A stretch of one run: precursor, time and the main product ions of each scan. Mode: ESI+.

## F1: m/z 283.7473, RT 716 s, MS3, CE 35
198.1497  100
200.0363  71
283.7479  71
72.3350  40
88.9054  35
66.1355  34
273.4997  32
180.1481  28
138.7070  27
279.3303  26
181.0671  25
100.1312  25
172.5195  25
198.0687  24
119.7055  24
142.2561  24
87.8930  24
129.1508  24

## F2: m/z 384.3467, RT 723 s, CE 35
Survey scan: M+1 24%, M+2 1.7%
338.3420  100

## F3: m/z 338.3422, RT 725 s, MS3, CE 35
321.3155  100
303.3051  72
149.1324  5
163.1481  4
135.1166  4
268.2639  4
240.2326  4
254.2483  4
226.2169  4
177.1639  4
282.2797  3

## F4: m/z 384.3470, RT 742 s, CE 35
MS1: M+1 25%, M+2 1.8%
338.3421  100

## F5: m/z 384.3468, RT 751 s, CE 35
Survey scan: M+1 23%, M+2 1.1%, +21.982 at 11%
338.3420  100

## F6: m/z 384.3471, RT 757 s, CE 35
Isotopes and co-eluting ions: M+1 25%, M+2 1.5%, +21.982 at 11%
338.3421  100

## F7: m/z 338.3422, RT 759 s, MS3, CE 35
321.3154  100
303.3050  72
163.1480  5
135.1165  5
149.1323  4
254.2481  4
177.1637  4
268.2637  4
240.2325  4
282.2795  4
191.1795  3

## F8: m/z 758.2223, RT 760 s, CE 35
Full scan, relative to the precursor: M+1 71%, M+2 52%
281.0515  100
503.1071  64
429.0887  50
341.0181  34
415.0367  25
355.0701  14
299.0620  14
265.0203  11
324.9869  10
326.9661  9
248.9890  8
266.9995  8
359.0286  6

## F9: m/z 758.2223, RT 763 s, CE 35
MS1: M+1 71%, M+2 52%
281.0514  100
504.1069  51
282.0504  39
429.0883  37
503.1068  33
430.0880  27
341.0179  27
415.0359  20
342.0167  17
299.0619  17
283.7477  16
198.1490  14
200.0350  11
355.0698  11
324.9865  10
265.0204  10
416.0363  8
356.0685  6

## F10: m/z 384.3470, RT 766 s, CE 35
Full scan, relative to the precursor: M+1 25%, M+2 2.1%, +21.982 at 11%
338.3419  100

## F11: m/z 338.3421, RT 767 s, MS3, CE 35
321.3155  100
303.3050  74
149.1324  5
163.1481  4
268.2640  4
254.2482  4
282.2795  4
135.1166  4
226.2169  4
240.2326  4
191.1796  3

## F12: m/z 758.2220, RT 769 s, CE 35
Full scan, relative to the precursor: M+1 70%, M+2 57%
281.0514  100
503.1069  66
429.0885  48
341.0180  37
415.0366  24
299.0620  16
355.0698  14
265.0202  10
248.9888  9
324.9867  9
266.9995  8
326.9660  7
616.5735  6
359.0284  6

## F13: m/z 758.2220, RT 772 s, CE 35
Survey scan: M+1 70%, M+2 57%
281.0514  100
503.1069  62
429.0885  49
341.0179  31
415.0366  21
299.0620  17
504.1069  16
355.0699  15
265.0201  10
282.0502  9
324.9867  9
248.9887  8
430.0885  8
326.9662  7
266.9993  7
359.0284  6
617.5767  5
342.0166  5

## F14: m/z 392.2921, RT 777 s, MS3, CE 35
294.3156  100
198.1505  14
283.7480  10
200.0344  9
273.4991  4
198.0695  4
118.0848  3
125.1893  3
181.9382  3
274.9716  3
207.9796  3

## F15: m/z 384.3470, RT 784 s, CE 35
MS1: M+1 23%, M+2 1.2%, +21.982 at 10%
338.3419  100

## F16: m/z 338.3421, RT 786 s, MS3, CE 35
321.3153  100
303.3048  74
149.1323  6
163.1480  4
268.2637  4
135.1166  4
240.2325  4
226.2168  4
282.2794  3
254.2480  3

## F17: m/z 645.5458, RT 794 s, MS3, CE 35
283.7473  100
198.1494  77
200.0337  68
189.3737  41
189.3570  40
189.3509  38
269.0028  38
189.3376  38
189.3259  36
189.3440  34
189.3818  33
247.2179  33
541.3529  33
227.6064  30
417.1520  29
306.4737  29
198.1937  29
642.3658  29

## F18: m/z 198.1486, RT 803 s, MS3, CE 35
198.1493  100
70.9373  41
66.1351  34
189.3628  27
110.3509  26
103.3676  26
84.0196  25
189.3295  25
83.6729  24
88.9054  24
80.9971  24
98.0566  24
103.9960  24
182.7859  23
129.1010  23
81.2943  23
67.5588  23
168.1033  23

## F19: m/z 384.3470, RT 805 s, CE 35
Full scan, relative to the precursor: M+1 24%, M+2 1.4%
338.3419  100

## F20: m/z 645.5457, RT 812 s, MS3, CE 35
283.7473  100
198.1439  76
200.0358  54
429.6246  42
189.3547  37
189.3493  36
437.8651  29
530.5274  27
273.4996  27
428.6745  26
333.4204  26
198.0632  25
263.1425  25
615.1417  25
302.7490  25
519.1719  24
189.3404  23
313.5656  23

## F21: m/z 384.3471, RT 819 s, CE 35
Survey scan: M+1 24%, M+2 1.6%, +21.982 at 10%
338.3421  100

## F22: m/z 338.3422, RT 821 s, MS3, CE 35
321.3156  100
303.3051  75
163.1482  5
149.1325  5
240.2325  4
254.2482  4
282.2797  4
135.1167  4
268.2641  4
226.2170  4
191.1796  4
177.1639  4

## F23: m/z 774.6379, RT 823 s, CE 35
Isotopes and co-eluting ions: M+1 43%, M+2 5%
283.7480  100
200.0339  48
510.3904  47
339.2897  39
633.5743  33
591.5703  33
422.9327  31
361.0907  25
404.7115  25
501.5152  25
437.8654  24
201.8234  24
353.2635  23
755.6437  23
594.2929  23
454.1292  22
692.0909  22
319.0487  21

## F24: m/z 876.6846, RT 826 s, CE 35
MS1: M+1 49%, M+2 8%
283.7471  100
590.4550  87
442.0056  60
332.9176  53
800.1400  47
428.3372  39
255.9023  38
300.0746  38
656.4382  37
566.6916  35
312.8654  34
694.4950  34
664.8058  34
300.9766  34
726.5113  34
285.1920  34
718.1227  33
554.2838  33

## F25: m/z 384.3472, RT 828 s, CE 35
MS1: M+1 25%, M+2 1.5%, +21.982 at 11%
338.3419  100

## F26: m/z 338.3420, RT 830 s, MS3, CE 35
321.3156  100
303.3051  74
149.1324  5
163.1481  5
282.2796  4
254.2483  4
268.2639  4
226.2168  4
135.1166  4
177.1639  4
240.2325  3

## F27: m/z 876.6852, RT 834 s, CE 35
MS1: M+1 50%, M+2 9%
283.7470  100
800.1259  54
437.8615  46
582.9662  41
568.0665  40
466.9878  40
659.4296  37
505.8215  37
518.6629  36
621.9343  35
382.7871  35
832.4722  34
441.9800  34
276.3406  34
361.6611  33
464.3123  33
620.2807  32
364.2604  32

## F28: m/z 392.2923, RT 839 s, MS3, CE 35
294.3158  100
198.1476  13
283.7483  11
200.0359  9
273.5007  5
189.3645  4
241.6485  3
139.4144  3
129.4678  3
189.3422  3
135.9557  3
167.9829  3
294.0787  3
226.7612  3
96.0350  3
106.9244  3
188.2685  3
168.1788  3

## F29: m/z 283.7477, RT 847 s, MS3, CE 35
283.7478  100
198.1468  83
200.0360  65
70.9374  32
88.9051  30
66.1353  29
72.3350  27
199.9853  26
132.6064  24
240.9128  22
277.1546  22
75.5304  21
110.6017  21
73.5560  21
98.3318  21
253.3790  20
116.5165  20
70.9642  20

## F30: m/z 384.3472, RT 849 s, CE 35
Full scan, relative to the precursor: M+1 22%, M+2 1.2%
338.3419  100

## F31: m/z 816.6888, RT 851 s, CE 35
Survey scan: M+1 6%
283.7472  100
340.0981  34
800.1168  30
296.2122  29
522.6575  29
593.1779  27
530.7171  27
224.1660  26
576.2797  26
667.5078  26
521.5320  26
530.7992  25
255.1649  25
283.8298  25
312.9134  25
561.3356  24
272.7158  24
301.3315  24

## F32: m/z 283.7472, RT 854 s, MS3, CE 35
283.7478  100
198.1425  89
200.0271  63
72.3349  34
88.9011  28
117.0611  25
109.9334  25
71.1579  23
70.9373  23
85.9731  23
248.8373  22
71.8348  22
66.1352  22
69.9423  22
156.7385  22
130.0931  21
174.2110  21
76.1201  21

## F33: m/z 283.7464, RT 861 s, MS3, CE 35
198.1488  100
283.7477  98
200.0320  77
72.3349  33
70.9374  33
66.1353  32
198.0672  28
88.9033  26
77.9678  25
236.6941  24
178.7810  24
212.1909  24
87.1182  24
106.7924  24
142.3052  23
144.7359  23
198.2299  23
147.5765  22

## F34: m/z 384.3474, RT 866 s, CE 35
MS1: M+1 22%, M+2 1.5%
338.3419  100

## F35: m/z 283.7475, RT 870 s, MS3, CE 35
198.1501  100
200.0259  80
283.7476  76
88.9007  43
273.5009  39
66.1353  37
66.7832  28
150.1075  27
92.1330  27
74.2089  26
155.8544  26
82.4329  25
251.4211  25
173.7054  25
258.6609  25
185.5538  25
265.8615  25
198.7258  24

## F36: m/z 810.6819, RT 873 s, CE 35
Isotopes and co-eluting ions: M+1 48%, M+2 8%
283.7474  100
437.8647  42
264.3028  24
299.2520  23
234.2635  23
531.3298  22
442.0145  22
274.0033  21
245.1774  20
521.9006  20
509.2450  20
567.0278  20
255.8690  20
445.0936  19
540.5391  19
366.0451  19
482.5861  19
660.7311  19

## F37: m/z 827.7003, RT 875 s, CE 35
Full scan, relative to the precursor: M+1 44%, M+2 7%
686.6159  100
283.7475  65
809.6865  62
800.1217  41
426.6583  28
437.8644  26
618.6118  26
383.9309  25
524.4091  25
382.7151  25
390.8037  24
226.0200  24
406.8052  24
621.7474  24
218.9195  23
341.8922  23
284.0377  23
341.0619  23

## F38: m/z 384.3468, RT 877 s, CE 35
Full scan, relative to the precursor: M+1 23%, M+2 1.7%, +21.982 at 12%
338.3419  100

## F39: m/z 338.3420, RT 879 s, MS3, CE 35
321.3154  100
303.3050  75
149.1322  5
254.2481  4
240.2324  4
268.2638  4
226.2166  4
163.1481  4
282.2794  3
212.2010  3

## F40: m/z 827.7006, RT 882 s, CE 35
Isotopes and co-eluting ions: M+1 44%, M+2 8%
283.7473  100
800.1131  43
618.5984  41
380.1633  34
703.1431  33
291.8496  33
368.0672  31
373.0887  31
779.1862  31
607.8856  30
348.2626  30
448.1574  30
701.2159  29
327.8086  28
623.3012  28
277.0714  28
621.9587  28
351.8837  27

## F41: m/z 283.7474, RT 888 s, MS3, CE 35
198.1514  100
200.0293  79
283.7483  64
88.9022  44
72.3351  38
273.5005  35
66.1353  35
96.5979  28
82.4542  27
104.3198  26
110.5089  25
79.1464  25
70.6456  25
88.2080  25
86.0532  24
94.6708  23
69.6123  23
201.2383  23

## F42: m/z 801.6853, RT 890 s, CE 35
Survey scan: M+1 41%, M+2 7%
783.6721  100
659.5958  55
660.5992  19
283.7475  18
800.0983  11
437.8631  9
401.9109  7
348.2390  7
323.2406  6
280.1080  6
265.1328  6
772.3397  6
655.2203  6
620.8530  6
229.0327  6
248.8600  6
719.2943  6
261.7955  6

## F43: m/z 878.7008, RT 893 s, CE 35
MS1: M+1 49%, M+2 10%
283.7476  100
819.6113  71
598.4883  50
676.1553  44
437.8643  43
800.1003  42
577.9992  41
446.4563  38
326.9140  36
562.0998  35
259.0434  34
678.2675  34
567.1997  34
542.0723  34
260.9124  33
655.7262  33
539.3295  33
681.5119  32

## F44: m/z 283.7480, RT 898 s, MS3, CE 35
198.1514  100
200.0294  79
283.7480  73
66.1354  38
273.4996  31
220.3218  26
130.0596  26
206.3703  25
135.9440  24
77.3258  24
247.9156  23
71.9430  23
72.6558  23
121.2262  22
72.5436  22
154.4303  22
82.0422  22
207.6902  22

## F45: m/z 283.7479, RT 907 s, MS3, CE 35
283.7478  100
198.1422  86
200.0267  65
88.9011  40
66.1353  30
93.0992  29
97.7243  29
241.6307  28
235.0997  25
65.8183  25
173.1840  25
198.2230  24
82.1642  24
273.4996  24
98.2477  23
260.4056  23
107.3222  23
114.2678  23

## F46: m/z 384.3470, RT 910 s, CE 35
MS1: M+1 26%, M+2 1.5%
338.3419  100

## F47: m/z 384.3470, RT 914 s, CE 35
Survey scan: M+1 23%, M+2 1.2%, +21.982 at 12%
338.3419  100

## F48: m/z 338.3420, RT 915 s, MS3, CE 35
321.3155  100
303.3050  73
149.1324  4
254.2483  4
135.1166  4
268.2639  4
163.1481  4
282.2794  4
240.2325  4
226.2167  3
177.1637  3

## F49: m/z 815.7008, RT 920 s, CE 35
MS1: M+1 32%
797.6875  100
475.3730  69
283.7471  60
476.3755  52
796.6538  40
474.3688  37
673.6481  30
800.1047  23
493.4132  21
492.4098  21
629.5484  19
283.8405  17
354.1750  17
702.9160  16
437.8621  16
543.3514  15
782.0040  15
310.7379  15

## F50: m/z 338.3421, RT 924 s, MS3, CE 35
321.3153  100
303.3049  76
149.1323  6
163.1481  5
282.2792  5
240.2323  4
254.2481  4
226.2166  4
268.2639  4
135.1165  4
177.1637  3
191.1795  3

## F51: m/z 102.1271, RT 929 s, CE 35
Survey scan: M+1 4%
102.1274  100
60.0802  7

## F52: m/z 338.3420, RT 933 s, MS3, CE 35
321.3154  100
303.3050  76
149.1323  5
163.1481  5
268.2640  4
254.2483  4
135.1165  4
240.2325  4
282.2792  4
177.1637  3
226.2168  3

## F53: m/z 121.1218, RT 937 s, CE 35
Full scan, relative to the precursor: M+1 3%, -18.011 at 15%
76.9625  100
79.0536  98
67.0630  97
62.0263  94
108.1455  94
57.0824  93
93.0697  93
106.1046  89
84.9729  87
57.9180  87
82.8878  86
76.0075  83
86.9100  81
62.9287  75

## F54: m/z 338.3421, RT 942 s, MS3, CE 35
321.3154  100
303.3050  77
149.1324  5
254.2482  5
268.2639  4
163.1481  4
212.2010  4
240.2325  4
282.2795  4
226.2166  3
135.1166  3
177.1639  3

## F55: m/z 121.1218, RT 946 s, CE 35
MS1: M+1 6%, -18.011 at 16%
88.9018  100
70.9375  89
70.9973  67
70.0891  65
70.9423  64
66.0708  59
91.9898  59
93.8883  58
119.0429  53
87.9387  51
89.8866  50
56.9555  47

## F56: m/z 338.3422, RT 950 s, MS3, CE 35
321.3155  100
303.3050  72
149.1324  5
163.1481  5
254.2482  5
240.2324  4
268.2639  4
135.1166  4
177.1637  4
282.2796  4
226.2168  3
191.1794  3

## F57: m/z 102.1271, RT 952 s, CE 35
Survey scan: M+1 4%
102.1274  100
60.0802  6

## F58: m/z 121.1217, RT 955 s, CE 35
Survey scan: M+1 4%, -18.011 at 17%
93.0692  100
88.9029  88
107.1333  83
92.9977  67
59.9513  66
51.9295  65
78.8724  64
79.0805  64
56.0654  63
72.9583  62
53.9936  57
68.9764  56

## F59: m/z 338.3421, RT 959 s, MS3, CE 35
321.3155  100
303.3051  78
149.1324  6
163.1481  5
254.2483  5
282.2794  4
135.1167  4
268.2640  4
177.1638  4
240.2325  4
226.2170  3

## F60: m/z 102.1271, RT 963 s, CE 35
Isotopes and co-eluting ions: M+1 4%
102.1274  100
60.0802  7

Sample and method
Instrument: Thermo LTQ XL
Run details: run type: pooled QC; method: reversed phase C18 UPLC, LTQ XL; chromatography: Reversed phase; ACQUITY UPLC BEH C18 (50 x 2.1mm,1.7um); material: Lung
Study: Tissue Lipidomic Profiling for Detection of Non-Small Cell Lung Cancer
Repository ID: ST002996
